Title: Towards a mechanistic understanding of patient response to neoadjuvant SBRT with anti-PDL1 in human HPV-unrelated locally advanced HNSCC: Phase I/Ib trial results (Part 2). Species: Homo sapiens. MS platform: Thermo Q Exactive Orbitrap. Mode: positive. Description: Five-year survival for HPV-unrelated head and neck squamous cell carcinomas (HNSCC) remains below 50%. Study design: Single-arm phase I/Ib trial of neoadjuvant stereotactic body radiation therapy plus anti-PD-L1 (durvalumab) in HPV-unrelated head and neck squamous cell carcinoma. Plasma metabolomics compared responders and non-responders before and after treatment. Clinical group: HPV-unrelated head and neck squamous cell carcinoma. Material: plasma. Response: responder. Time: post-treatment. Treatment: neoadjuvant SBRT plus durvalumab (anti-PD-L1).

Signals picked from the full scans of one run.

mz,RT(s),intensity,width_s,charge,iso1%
310.897,69,3.8e4,5,-,-
226.073,69,3.7e4,8,-,-
185.114,69,5.4e4,29,-,-
104.107,70,3.9e5,21,-,-
94.045,70,1.9e5,28,-,-
201.008,70,1.9e5,18,-,-
145.134,70,1.0e5,22,-,-
144.138,70,9.7e4,23,-,-
174.953,70,9.5e4,47,-,-
381.986,70,9.2e4,34,-,-
324.883,70,8.7e4,33,-,-
323.885,70,7.2e4,35,-,-
219.976,70,6.5e4,27,-,-
135.926,70,4.9e4,25,-,-
120.102,70,4.7e4,8,-,-
139.018,70,4.2e4,22,-,-
139.087,70,4.1e4,11,-,-
245.009,70,3.6e4,8,-,-
210.009,70,3.5e4,6,-,-
254.067,70,3.3e4,3,-,-
144.043,70,3.3e4,4,-,-
193.999,70,3.3e4,11,-,-
130.123,70,3.2e4,8,-,-
97.040,70,3.1e4,5,-,-
113.107,70,3.0e4,2,-,-
305.017,70,2.8e4,6,-,-
292.954,70,2.8e4,2,-,-
132.035,70,8.6e4,11,-,-
250.941,70,6.3e4,37,-,-
83.085,70,3.4e4,10,-,-
289.889,70,3.4e4,4,-,-
98.096,70,3.3e4,4,-,-
138.055,70,3.2e4,6,-,-
189.928,70,3.1e4,2,-,-
123.080,70,3.1e4,3,-,-
81.053,70,1.5e5,24,-,-
187.981,70,3.7e4,2,-,-
102.508,70,3.6e4,6,-,-
167.047,70,3.3e4,6,-,-
234.133,71,3.0e4,5,-,-
